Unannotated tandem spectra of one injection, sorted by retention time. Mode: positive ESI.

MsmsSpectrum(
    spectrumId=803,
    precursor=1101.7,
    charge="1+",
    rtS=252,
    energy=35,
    ions=[(339.1,44),(485.3,177),(486.3,91),(504.3,56),(536.0,43),(607.3,89),(647.3,317),(665.3,999),(891.4,50),(892.4,73),(970.5,57),(988.4,45),(1043.4,180),(1083.6,283)]
)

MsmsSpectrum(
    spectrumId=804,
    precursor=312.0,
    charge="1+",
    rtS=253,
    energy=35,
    ions=[(177.0,55),(178.9,47),(204.0,215),(206.1,104),(209.0,41),(210.1,69),(211.2,54),(246.1,594),(247.1,167),(248.1,292),(269.1,38),(270.0,547),(283.3,93),(284.0,999)]
)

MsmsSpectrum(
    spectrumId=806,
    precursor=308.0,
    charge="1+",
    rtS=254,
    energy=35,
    ions=[(175.1,79),(180.1,31),(202.0,260),(208.1,67),(209.1,111),(238.1,37),(244.0,839),(245.2,128),(266.0,495),(280.0,999)]
)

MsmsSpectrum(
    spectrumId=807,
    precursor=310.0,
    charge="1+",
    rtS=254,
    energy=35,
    ions=[(177.1,49),(202.0,92),(204.0,192),(208.0,53),(209.1,65),(244.0,263),(245.2,60),(246.1,560),(247.1,104),(268.0,533),(282.1,999)]
)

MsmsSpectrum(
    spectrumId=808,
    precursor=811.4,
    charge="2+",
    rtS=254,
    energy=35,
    ions=[(665.9,58),(666.6,112),(680.1,475),(680.9,138),(723.1,111),(728.2,70),(736.7,999),(737.4,241),(788.3,216),(793.7,115),(1066.5,65),(1164.5,103),(1165.6,163),(1222.6,68)]
)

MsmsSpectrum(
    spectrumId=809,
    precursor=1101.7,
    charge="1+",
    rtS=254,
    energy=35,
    ions=[(339.1,59),(485.3,171),(486.3,69),(504.3,62),(607.2,100),(632.3,38),(647.3,264),(665.4,999),(891.4,67),(892.4,66),(970.4,46),(988.4,39),(1043.4,200),(1083.7,291)]
)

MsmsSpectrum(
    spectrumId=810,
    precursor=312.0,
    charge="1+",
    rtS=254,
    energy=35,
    ions=[(177.1,55),(204.0,190),(206.0,110),(210.2,47),(211.2,69),(242.1,37),(246.0,606),(247.1,150),(248.1,300),(249.1,60),(269.0,37),(269.9,601),(283.1,135),(284.0,999)]
)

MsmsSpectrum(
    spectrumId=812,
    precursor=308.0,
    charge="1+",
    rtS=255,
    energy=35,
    ions=[(175.1,102),(180.2,30),(202.1,279),(208.1,69),(209.2,94),(238.1,33),(244.0,830),(245.1,116),(265.9,544),(280.0,999)]
)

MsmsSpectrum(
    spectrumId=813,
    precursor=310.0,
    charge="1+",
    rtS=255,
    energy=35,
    ions=[(176.9,58),(202.1,100),(204.1,179),(208.2,59),(209.2,71),(210.1,35),(244.0,275),(245.1,48),(246.1,560),(247.2,88),(268.0,571),(282.0,999)]
)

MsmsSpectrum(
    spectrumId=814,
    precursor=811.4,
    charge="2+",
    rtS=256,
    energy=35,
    ions=[(665.8,73),(666.6,66),(680.1,487),(681.0,53),(722.7,114),(736.6,999),(737.4,89),(788.1,172),(793.2,78),(1065.5,70),(1164.5,151),(1165.6,93),(1221.6,63),(1222.6,41)]
)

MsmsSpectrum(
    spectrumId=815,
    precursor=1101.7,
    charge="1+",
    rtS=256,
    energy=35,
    ions=[(339.2,54),(485.3,177),(486.3,66),(504.3,39),(514.4,36),(607.3,99),(647.3,257),(665.2,999),(891.3,69),(892.4,57),(970.4,63),(988.5,44),(1043.6,136),(1083.6,303)]
)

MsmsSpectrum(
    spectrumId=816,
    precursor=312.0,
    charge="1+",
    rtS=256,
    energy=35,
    ions=[(177.0,69),(204.0,216),(206.1,93),(209.1,46),(210.0,42),(211.1,53),(245.3,50),(246.1,517),(247.1,184),(248.1,268),(249.1,45),(270.0,469),(283.0,109),(284.0,999)]
)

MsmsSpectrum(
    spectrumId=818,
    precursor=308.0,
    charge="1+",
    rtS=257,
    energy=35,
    ions=[(175.1,83),(202.0,263),(208.1,67),(209.1,94),(244.0,870),(245.1,135),(265.9,550),(280.0,999)]
)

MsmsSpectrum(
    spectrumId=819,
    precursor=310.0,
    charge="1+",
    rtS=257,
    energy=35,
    ions=[(177.1,55),(201.9,96),(203.9,187),(208.1,54),(209.1,59),(211.2,34),(244.1,266),(245.2,84),(246.1,569),(247.2,85),(267.9,539),(281.2,68),(282.0,999)]
)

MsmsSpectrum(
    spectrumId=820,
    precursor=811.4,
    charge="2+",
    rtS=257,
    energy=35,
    ions=[(666.2,188),(680.1,719),(681.0,155),(722.7,195),(736.3,802),(737.0,999),(787.9,153),(788.5,164),(793.3,101),(1065.5,109),(1066.5,74),(1164.6,250),(1165.5,160),(1221.6,101)]
)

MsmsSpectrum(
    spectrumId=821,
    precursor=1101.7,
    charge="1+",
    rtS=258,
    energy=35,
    ions=[(339.2,50),(485.3,112),(486.3,82),(504.4,37),(607.3,61),(632.4,37),(647.3,263),(665.3,999),(891.6,34),(892.4,40),(970.5,39),(988.5,54),(1043.4,181),(1083.6,247)]
)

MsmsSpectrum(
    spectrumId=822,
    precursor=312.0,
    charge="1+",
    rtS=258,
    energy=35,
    ions=[(177.1,68),(204.1,190),(206.0,108),(209.3,35),(210.1,53),(211.2,67),(245.1,32),(246.0,601),(247.1,148),(248.1,316),(249.2,44),(269.9,539),(283.1,111),(284.0,999)]
)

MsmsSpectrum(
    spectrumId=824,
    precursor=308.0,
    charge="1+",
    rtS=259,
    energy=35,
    ions=[(175.0,67),(202.0,282),(208.2,81),(209.1,89),(244.0,807),(245.1,109),(266.0,497),(280.0,999)]
)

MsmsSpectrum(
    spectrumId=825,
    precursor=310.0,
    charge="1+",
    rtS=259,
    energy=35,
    ions=[(177.0,54),(202.0,90),(204.0,177),(208.1,41),(209.2,61),(210.2,31),(211.2,34),(240.0,35),(244.1,279),(245.0,72),(246.0,613),(247.1,80),(267.9,522),(282.0,999)]
)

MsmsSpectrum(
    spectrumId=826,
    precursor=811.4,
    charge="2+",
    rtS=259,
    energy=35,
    ions=[(666.2,124),(679.8,250),(680.5,255),(722.7,116),(736.6,999),(737.5,135),(787.9,95),(788.6,110),(793.2,69),(794.1,46),(1065.5,70),(1164.5,160),(1165.5,90),(1221.5,53)]
)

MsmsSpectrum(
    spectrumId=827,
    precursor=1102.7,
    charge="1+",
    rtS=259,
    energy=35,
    ions=[(339.1,76),(485.3,225),(486.3,172),(607.2,126),(647.3,323),(648.4,180),(665.2,999),(666.2,643),(891.5,99),(892.4,96),(1043.4,130),(1044.4,179),(1083.6,216),(1084.6,348)]
)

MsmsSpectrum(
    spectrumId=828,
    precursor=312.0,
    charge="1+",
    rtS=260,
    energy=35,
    ions=[(177.1,63),(204.1,185),(206.1,98),(209.2,38),(210.1,62),(211.1,70),(245.3,50),(246.1,578),(247.1,142),(248.1,289),(249.1,50),(269.9,584),(283.2,127),(284.0,999)]
)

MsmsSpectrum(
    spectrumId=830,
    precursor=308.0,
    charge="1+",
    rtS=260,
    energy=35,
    ions=[(175.1,78),(202.0,273),(208.1,79),(209.1,83),(238.0,32),(244.0,870),(245.0,131),(265.9,512),(280.0,999)]
)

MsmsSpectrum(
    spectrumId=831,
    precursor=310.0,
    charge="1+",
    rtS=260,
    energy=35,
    ions=[(177.1,67),(202.0,107),(203.9,207),(208.1,46),(209.2,60),(211.1,31),(240.1,32),(244.0,324),(245.1,75),(246.1,531),(247.2,89),(268.0,533),(281.9,999)]
)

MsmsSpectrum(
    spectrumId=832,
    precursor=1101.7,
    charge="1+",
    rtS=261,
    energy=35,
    ions=[(339.2,46),(485.3,154),(486.3,63),(504.2,46),(607.3,99),(647.3,315),(665.4,999),(745.3,31),(891.4,65),(892.4,63),(970.5,51),(988.4,39),(1043.5,208),(1083.7,289)]
)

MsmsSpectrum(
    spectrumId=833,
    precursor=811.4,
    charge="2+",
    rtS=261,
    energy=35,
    ions=[(666.2,120),(680.1,559),(681.1,77),(722.4,66),(723.1,67),(727.7,57),(736.6,999),(737.5,185),(788.1,182),(793.2,81),(1065.5,73),(1164.5,151),(1165.6,95),(1221.6,56)]
)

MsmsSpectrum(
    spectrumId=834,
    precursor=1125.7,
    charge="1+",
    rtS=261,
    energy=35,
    ions=[(995.6,68),(996.6,69),(1038.8,37),(1039.7,41),(1066.6,987),(1067.7,999),(1096.7,34),(1097.6,31),(1106.7,219),(1107.7,276)]
)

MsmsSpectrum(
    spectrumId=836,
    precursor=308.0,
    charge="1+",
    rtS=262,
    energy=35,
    ions=[(175.0,75),(180.1,34),(202.0,240),(208.1,73),(209.1,85),(223.0,31),(244.1,813),(245.1,118),(265.9,460),(280.0,999)]
)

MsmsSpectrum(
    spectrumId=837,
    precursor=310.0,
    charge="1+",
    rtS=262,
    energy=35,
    ions=[(177.0,47),(202.0,87),(203.9,191),(208.1,45),(209.1,56),(244.1,291),(245.2,96),(246.0,574),(247.1,69),(267.9,540),(282.0,999)]
)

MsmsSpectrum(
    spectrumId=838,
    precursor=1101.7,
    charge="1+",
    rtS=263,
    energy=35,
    ions=[(485.3,130),(486.3,95),(504.3,35),(607.2,89),(632.3,45),(647.3,245),(665.3,999),(859.4,35),(891.4,65),(892.3,56),(970.4,61),(988.3,49),(1043.4,154),(1083.6,240)]
)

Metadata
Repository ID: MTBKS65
